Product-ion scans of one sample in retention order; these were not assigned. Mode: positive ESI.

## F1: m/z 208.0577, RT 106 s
MZ, height
110.0597, 4
116.0486, 16
134.0590, 16
144.0431, 37
148.0383, 8
162.0529, 100
163.0545, 7

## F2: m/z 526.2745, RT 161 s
MZ, height
86.0963, 12
87.0556, 3
128.1048, 8
129.1012, 6
130.0844, 3
136.0738, 13
141.0999, 5
145.0954, 3
147.1091, 5
169.0947, 9
173.0951, 3
173.1271, 100
174.1303, 10
195.0749, 3
201.1227, 14
202.1260, 2
212.1017, 6
218.1489, 6
223.1068, 25
224.1071, 4
226.1187, 2
251.1001, 12
252.1342, 6
270.1443, 13
278.1121, 5
283.1381, 3
288.1557, 5
313.1855, 2
319.1951, 12
323.1722, 4
341.1801, 3
365.1434, 8
366.1782, 3
390.2346, 5
487.2892, 21
488.2893, 7

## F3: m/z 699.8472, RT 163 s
MZ, height
70.0648, 4
84.0799, 2
110.0702, 4
129.1007, 27
161.0912, 4
171.0751, 3
183.1491, 2
189.0862, 5
229.1533, 100
230.1119, 7
230.1563, 12
253.0907, 3
259.0916, 6
300.1174, 5
318.1266, 3
357.2484, 8
372.1758, 5
389.1698, 3
409.1483, 3
438.1722, 2
612.2657, 3
634.3038, 2
640.2724, 5
668.3389, 3
691.3319, 2
699.8476, 50

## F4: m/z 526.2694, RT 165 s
MZ, height
70.0657, 2
72.0808, 3
101.0704, 7
128.1057, 12
129.1013, 11
130.0858, 4
136.0749, 20
147.1115, 12
155.1166, 4
173.1272, 100
174.1301, 9
201.1220, 9
213.0850, 4
215.1015, 4
217.0809, 16
226.1539, 5
231.0965, 2
237.1221, 9
244.1643, 46
245.0759, 30
245.1674, 5
246.0802, 4
265.1163, 4
300.1183, 4
302.0977, 3
310.1037, 3
316.1497, 3
328.1133, 31
329.1156, 5
343.2328, 4
346.1231, 26
347.1257, 5
463.1805, 2
491.1770, 10
492.1770, 2
509.1858, 4

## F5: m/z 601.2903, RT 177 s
MZ, height
86.0972, 7
120.0795, 3
136.0745, 6
141.1018, 4
145.0952, 14
156.0997, 7
158.0904, 3
171.1075, 2
173.0898, 10
175.1175, 7
183.1137, 4
183.1485, 5
201.1224, 100
202.1257, 12
207.1126, 3
211.1438, 4
215.1388, 2
229.1175, 20
230.1191, 3
232.1398, 5
245.0751, 3
268.1659, 2
288.1194, 5
312.1538, 10
330.1625, 8
360.1052, 2
382.2436, 2
384.1981, 2
403.1472, 4
425.2516, 9
426.2523, 4
442.2776, 27
443.2824, 10
553.3129, 2
571.3182, 16
572.3265, 5

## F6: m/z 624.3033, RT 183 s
MZ, height
132.1005, 2
203.1378, 2
407.1921, 2
475.9938, 2
477.9897, 4
540.0069, 10
558.0172, 3
622.0299, 100

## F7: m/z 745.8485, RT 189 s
MZ, height
70.0672, 3
84.0451, 3
86.0958, 2
101.0721, 2
102.0543, 6
129.1008, 4
133.0590, 5
173.0920, 5
183.0747, 5
201.0862, 6
213.0887, 11
217.0789, 4
230.0689, 4
230.1115, 100
231.1157, 15
247.1086, 3
312.1172, 6
329.1432, 3
329.1795, 7
330.1275, 4
330.1834, 3
346.1216, 2
373.1735, 5
381.1438, 4
399.1556, 7
417.1588, 5
444.2106, 3
459.2028, 2
486.2212, 3
502.1762, 3
502.2501, 3
512.2298, 7
520.1920, 2
530.2468, 3
599.2605, 4
633.2748, 3

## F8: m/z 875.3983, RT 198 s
MZ, height
70.0659, 4
110.0706, 3
129.1015, 3
133.0590, 6
136.0724, 2
197.1270, 3
201.0905, 2
201.1268, 4
213.0862, 7
214.0897, 3
230.1122, 100
231.1154, 15
232.1161, 3
260.1042, 3
329.1819, 11
346.1209, 3
371.2329, 3
372.1198, 5
399.1417, 2
443.1594, 4
507.7223, 3
520.1937, 3
571.2220, 3
572.2101, 3
573.2507, 3
589.2050, 3
633.2769, 5
634.2753, 2
637.2874, 4
655.2709, 3
658.2468, 3
660.2913, 2
676.2630, 3
771.3292, 4
789.3500, 3
873.8787, 3

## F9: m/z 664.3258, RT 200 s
MZ, height
101.0704, 5
120.0798, 4
128.1051, 4
129.1005, 15
136.0741, 11
155.1157, 4
166.0853, 4
173.1268, 100
174.1314, 10
201.1222, 18
215.1023, 3
217.0823, 8
226.1535, 32
237.1228, 5
240.1320, 4
245.0757, 10
263.1405, 3
265.1147, 5
277.1180, 8
286.1366, 3
316.1502, 12
328.1133, 13
346.1245, 17
355.1976, 15
423.2249, 9
424.2272, 3
445.1924, 5
491.1763, 7
509.1880, 4
520.2765, 49
521.2799, 14
528.2323, 3
546.2363, 3
619.3468, 6
622.0286, 4
661.3323, 5

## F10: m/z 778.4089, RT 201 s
MZ, height
101.0702, 20
154.0962, 22
155.0806, 50
172.1072, 88
173.1279, 45
182.0915, 38
183.0743, 27
200.1013, 91
201.1219, 21
265.1294, 16
266.1118, 15
272.1252, 22
283.1382, 69
284.1251, 49
301.1497, 84
337.1863, 33
354.2148, 16
355.1950, 33
365.1804, 23
373.1710, 15
382.2097, 34
383.1924, 28
399.2589, 25
400.2153, 14
440.2181, 13
554.2578, 15
555.2426, 13
555.3611, 33
556.3658, 15
670.3875, 16
760.8994, 12
769.4014, 85
769.9056, 77
770.4030, 38
771.4348, 24
778.4098, 100

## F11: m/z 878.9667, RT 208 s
MZ, height
86.0957, 5
129.1024, 5
130.0845, 4
136.0748, 23
147.1111, 15
183.1479, 47
184.1510, 6
211.1427, 28
249.1580, 34
250.1641, 6
260.1958, 24
277.1537, 19
282.1804, 19
326.1695, 12
327.1720, 4
374.2079, 15
375.2218, 17
396.2241, 7
413.2047, 4
445.2450, 4
487.2910, 4
585.3613, 22
586.3637, 8
672.3909, 11
673.3952, 4
732.3784, 13
732.8791, 7
733.3865, 4
740.8924, 100
741.3930, 82
741.8948, 36
742.3948, 13
822.4274, 8
822.9224, 5
870.9566, 4
878.9667, 40

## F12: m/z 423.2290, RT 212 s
MZ, height
86.0962, 4
110.0704, 5
120.0780, 2
124.0741, 12
143.0808, 4
180.1004, 100
181.1032, 10
223.1527, 2
251.1486, 2
303.1686, 17
304.1704, 3

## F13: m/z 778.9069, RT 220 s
MZ, height
86.0949, 24
173.1249, 22
175.0665, 10
175.1145, 15
201.1190, 34
203.0621, 28
270.1400, 21
288.1501, 28
288.1967, 10
298.1344, 54
299.1359, 8
316.1447, 35
355.1544, 17
367.1544, 14
385.1657, 100
386.1687, 17
403.1757, 47
404.1791, 11
416.2546, 12
470.2540, 11
477.7660, 28
478.2657, 16
480.2370, 12
487.2911, 22
488.2670, 8
498.2477, 35
499.2511, 8
516.2576, 10
521.2790, 14
521.7820, 10
571.3002, 12
585.2794, 15
600.3737, 13
603.2891, 21
728.4293, 13
778.9052, 9

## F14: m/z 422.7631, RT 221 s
MZ, height
86.0940, 17
120.0761, 8
126.0897, 8
129.1009, 8
130.0820, 10
147.1133, 6
157.0904, 5
157.1290, 21
159.0877, 5
169.1297, 6
180.0975, 100
226.1127, 6
270.1767, 11
278.1490, 6

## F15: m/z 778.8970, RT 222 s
MZ, height
86.0940, 39
173.1226, 20
175.0653, 15
175.1124, 17
183.1061, 11
201.1169, 34
203.0600, 38
227.0951, 11
270.1364, 21
288.1468, 37
288.1945, 12
298.1303, 52
316.1400, 41
355.1511, 20
367.1490, 15
385.1603, 100
386.1638, 29
403.1704, 52
404.1732, 10
416.2491, 13
470.2470, 10
472.1899, 11
477.7597, 27
478.2610, 19
480.2323, 9
487.2864, 24
498.2424, 34
499.2464, 10
516.2498, 9
521.2716, 13
521.7768, 9
571.2884, 9
585.2728, 10
600.3659, 12
603.2849, 15
728.4200, 15

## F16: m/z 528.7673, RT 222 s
MZ, height
72.0790, 4
86.0940, 12
102.0513, 6
120.0761, 5
127.0823, 15
132.0969, 24
141.0966, 17
155.0758, 36
156.0784, 3
169.0916, 16
171.0717, 4
173.1221, 11
186.1179, 68
187.0639, 4
187.1210, 10
189.0806, 3
197.1224, 6
201.1158, 11
213.1546, 3
214.1120, 11
215.1268, 5
219.1259, 23
229.1105, 6
243.1260, 4
256.1206, 14
284.1152, 100
285.1176, 16
300.1473, 6
316.1408, 4
369.2031, 24
370.2072, 4
397.1960, 39
398.2000, 8
468.2707, 7
496.2615, 12
497.2624, 4

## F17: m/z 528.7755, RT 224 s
MZ, height
70.0648, 3
72.0801, 4
86.0946, 13
102.0524, 8
120.0791, 11
127.0835, 17
132.0987, 23
141.0993, 19
155.0778, 42
156.0795, 4
169.0942, 15
173.1239, 10
185.1595, 4
186.1203, 62
187.0661, 4
187.1227, 10
189.0832, 5
197.1234, 6
201.1185, 8
214.1131, 4
215.1309, 5
219.1292, 24
229.1144, 6
243.1278, 3
256.1249, 14
284.1196, 100
285.1221, 13
286.1226, 3
300.1477, 4
301.1512, 4
369.2070, 24
383.1873, 3
397.2025, 41
398.2050, 7
468.2744, 5
496.2689, 9

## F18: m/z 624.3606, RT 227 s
MZ, height
393.9693, 2
475.9939, 2
477.9879, 4
540.0056, 11
558.0159, 4
622.0289, 100

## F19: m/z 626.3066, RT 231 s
MZ, height
86.0947, 2
120.0805, 5
136.0765, 2
186.1227, 3
201.1219, 5
456.9815, 2
477.9947, 2
478.9895, 4
540.0108, 3
541.0082, 12
542.0086, 3
559.0187, 3
622.0293, 5
623.0323, 100
624.0331, 26

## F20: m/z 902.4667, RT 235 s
MZ, height
86.0955, 2
143.1169, 3
155.0803, 15
171.1113, 6
198.1221, 5
203.1378, 5
226.1172, 23
227.1195, 2
244.1270, 3
258.1071, 6
260.1591, 3
286.1385, 18
287.1413, 3
300.1541, 3
329.1809, 4
339.2006, 3
357.2121, 100
358.2151, 20
359.2184, 3
371.1927, 6
442.2321, 4
442.2619, 5
470.2611, 8
541.2977, 5
651.3109, 2
667.8204, 6
668.3221, 4
722.3462, 2
724.3618, 3
724.8658, 3
726.3757, 3
801.3982, 3
801.9006, 2
836.9174, 5
837.4221, 6
902.4677, 7

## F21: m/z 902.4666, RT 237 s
MZ, height
132.1016, 3
143.1176, 4
155.0790, 15
171.1103, 7
198.1233, 3
203.1392, 6
226.1160, 26
227.1176, 5
258.1093, 5
286.1388, 15
300.1520, 4
329.1818, 6
331.1943, 3
343.1946, 3
357.2123, 100
358.1813, 4
358.2170, 19
371.1925, 6
399.2152, 3
442.2659, 8
470.2609, 11
541.2995, 3
655.3365, 3
667.8170, 5
668.3281, 3
668.8228, 4
722.3553, 3
724.3621, 3
726.3769, 5
801.4058, 3
802.3984, 3
836.9163, 6
837.4219, 7
837.9243, 4
865.3771, 3
902.4695, 6

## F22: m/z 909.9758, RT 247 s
MZ, height
86.0956, 5
146.1158, 12
155.0798, 22
171.1107, 10
172.1069, 5
185.1303, 7
198.1223, 10
217.1524, 12
226.1166, 41
227.1764, 9
258.1083, 6
268.1650, 26
286.1399, 27
329.1755, 7
353.2508, 9
357.1766, 22
371.2280, 100
372.2322, 23
381.2499, 15
442.2678, 7
468.2799, 5
470.2576, 9
484.3114, 7
494.3345, 10
541.3007, 5
573.3243, 57
574.3331, 9
607.4180, 13
667.8190, 6
686.4070, 10
720.4954, 7
726.3736, 5
836.9150, 10
837.4203, 5
837.9193, 5
909.9743, 6

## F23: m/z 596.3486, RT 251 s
MZ, height
86.0972, 7
120.0781, 7
130.0498, 7
157.0594, 7
169.1320, 10
175.0713, 8
175.1147, 28
187.1423, 11
203.0638, 9
215.1422, 18
260.1039, 15
268.0912, 18
286.1018, 49
287.1061, 6
288.2008, 7
304.1130, 14
343.1633, 28
344.1704, 77
345.1781, 91
346.1839, 22
371.1946, 6
373.1938, 13
384.2602, 7
399.1879, 8
417.1980, 7
462.2685, 9
468.2488, 20
469.2579, 15
470.2644, 100
471.2704, 28
485.8017, 6
486.2738, 7
529.3434, 14
593.3307, 17
594.3332, 12
596.3528, 27

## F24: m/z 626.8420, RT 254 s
MZ, height
120.0790, 4
159.1107, 3
229.1538, 6
311.9518, 3
331.9583, 4
394.9692, 3
415.9693, 4
467.2419, 4
468.2459, 6
476.9872, 3
477.9935, 9
480.0010, 4
541.0038, 5
542.0200, 8
559.0123, 4
622.0306, 3
623.0333, 31
624.0344, 100
625.0362, 11

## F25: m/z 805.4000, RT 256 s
MZ, height
86.0963, 5
120.0790, 100
121.0833, 11
142.0849, 7
175.1163, 9
187.1058, 84
188.1091, 6
215.1013, 89
216.1031, 9
233.1625, 24
234.1668, 5
261.1594, 19
262.1525, 11
272.1576, 5
288.1326, 10
293.1140, 5
306.1435, 6
317.1491, 13
318.1796, 8
362.1690, 72
363.1736, 15
401.2154, 5
408.1865, 4
419.2253, 6
425.2165, 16
475.2540, 11
532.2733, 5
554.2575, 15
555.2560, 5
689.3445, 5
698.3462, 8
698.8549, 5
717.3207, 25
718.3217, 12
796.3953, 5
796.8975, 7

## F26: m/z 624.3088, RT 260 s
MZ, height
475.9929, 2
477.9876, 4
540.0057, 11
558.0161, 4
622.0289, 100

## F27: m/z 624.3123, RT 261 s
MZ, height
393.9683, 2
455.9849, 2
475.9931, 3
477.9883, 4
540.0054, 10
558.0147, 4
622.0291, 100

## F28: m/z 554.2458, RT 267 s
MZ, height
500.2119, 3
518.2225, 4
536.2351, 14
537.2438, 2
554.2445, 100

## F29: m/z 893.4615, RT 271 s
MZ, height
86.0954, 20
155.0801, 38
198.1219, 17
213.1564, 10
226.1171, 100
258.1079, 17
286.1394, 19
311.2069, 28
312.2077, 10
339.2007, 58
340.2046, 16
399.2245, 10
410.2731, 10
438.2717, 20
509.3123, 12
624.3376, 22
658.8345, 11
673.3475, 9
708.8609, 11
752.3659, 10
779.4049, 10
787.3849, 13
787.8953, 17
801.4113, 12
801.8993, 12
836.9224, 25
837.4195, 48
837.9183, 21
857.9392, 10
858.4473, 11
879.4623, 20
879.9664, 11
880.4603, 12
884.9625, 12
885.4549, 10
893.4593, 53

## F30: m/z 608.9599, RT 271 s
MZ, height
86.0955, 4
110.0705, 5
124.0762, 5
164.0693, 5
166.0826, 2
180.1007, 100
181.1039, 13
182.0786, 7
287.1387, 4
303.1687, 31
304.1732, 7
452.1979, 2
482.2249, 4
484.2414, 9
485.2523, 4

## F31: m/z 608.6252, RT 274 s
MZ, height
123.0537, 6
124.0750, 4
164.0673, 3
180.1003, 100
181.1046, 5
182.0835, 8
287.1418, 4
303.1703, 25
304.1752, 6
305.1799, 4
355.2612, 10
413.2648, 15
414.2718, 4
480.1579, 6
481.1685, 4
482.1768, 3
486.2567, 10

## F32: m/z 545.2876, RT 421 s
MZ, height
120.9647, 6
176.9884, 5
195.0008, 14
207.9986, 18
210.9640, 4
228.9820, 6
267.2610, 4
308.9472, 9
341.3037, 89
342.3108, 17
354.2963, 6
381.2949, 6
443.2536, 16
444.2654, 4
459.2202, 6
461.2643, 100
462.2684, 18
477.2275, 31
478.2350, 11
495.2389, 22
496.2392, 5
534.2510, 14

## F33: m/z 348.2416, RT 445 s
MZ, height
83.0864, 3
93.0693, 5
95.0851, 3
97.1013, 2
112.0277, 8
121.0337, 3
121.1007, 3
131.0006, 25
135.1147, 8
137.1280, 2
149.0097, 23
167.0215, 10
193.1151, 2
223.0472, 12
230.1340, 5
237.2155, 3
293.1766, 27
294.1799, 4
311.1883, 100
312.1916, 19
313.1920, 3
315.1791, 3
329.1989, 80
330.1984, 9
331.2033, 3

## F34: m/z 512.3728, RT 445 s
MZ, height
81.0688, 3
83.0857, 4
95.0838, 4
107.0853, 4
109.1002, 4
112.0273, 22
121.0316, 4
121.1002, 4
131.0005, 13
135.1148, 6
137.1342, 3
149.0122, 15
155.0082, 7
167.0221, 8
193.1151, 13
223.0478, 24
230.1339, 55
231.1371, 3
237.2160, 6
239.1395, 5
293.1761, 19
294.1837, 4
311.1873, 74
311.2579, 11
312.1947, 14
312.2632, 4
329.1995, 53
330.2001, 8
341.3051, 55
342.3058, 11
348.2418, 100
348.7429, 60
349.2443, 13
350.2382, 4
367.2124, 9
385.2288, 14

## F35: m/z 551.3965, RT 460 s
MZ, height
81.0708, 2
95.0853, 4
109.1001, 3
112.0274, 3
123.1139, 3
131.0001, 16
133.0993, 2
135.1140, 2
147.1158, 2
149.0104, 19
167.0214, 11
197.1177, 31
206.1239, 29
223.0461, 3
243.1424, 16
245.2256, 2
263.2358, 8
264.2400, 2
319.1929, 17
320.1960, 3
337.2038, 71
337.2716, 8
338.2066, 14
341.1987, 2
355.2162, 10
356.2178, 3
374.2573, 100
374.7590, 50
375.2614, 12
376.2544, 3
393.2289, 7
394.2360, 2

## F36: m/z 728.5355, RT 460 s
MZ, height
197.1183, 6
206.1236, 6
243.1416, 4
337.2053, 6
374.2570, 62
374.7594, 31
375.2601, 9
377.2657, 100
378.2684, 14
393.2296, 2

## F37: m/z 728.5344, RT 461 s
MZ, height
197.1174, 2
206.1219, 5
243.1417, 3
337.2072, 4
374.2572, 23
374.3013, 11
374.7584, 12
375.2574, 4
375.3070, 2
377.2655, 100
378.2697, 15
379.2735, 2
393.2291, 2

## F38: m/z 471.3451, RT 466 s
MZ, height
151.0725, 4
317.1763, 5
321.2782, 10
322.2809, 4
471.3451, 100

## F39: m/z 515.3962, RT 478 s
MZ, height
109.1021, 7
112.0270, 31
121.0327, 8
131.0008, 18
149.0123, 25
167.0199, 13
212.1330, 5
223.0487, 31
231.1408, 72
240.1455, 21
295.1948, 16
313.2041, 41
313.2684, 16
314.2057, 10
314.2724, 5
331.2147, 65
332.2189, 12
350.2573, 100
350.7594, 60
351.2593, 16
369.2302, 5
387.2412, 42
388.2462, 7
405.2492, 8

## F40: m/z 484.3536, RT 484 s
MZ, height
187.0341, 13
321.2736, 80
322.2734, 18
337.2043, 14
484.3527, 100

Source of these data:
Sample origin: Mus musculus
Instrument: impact
Method: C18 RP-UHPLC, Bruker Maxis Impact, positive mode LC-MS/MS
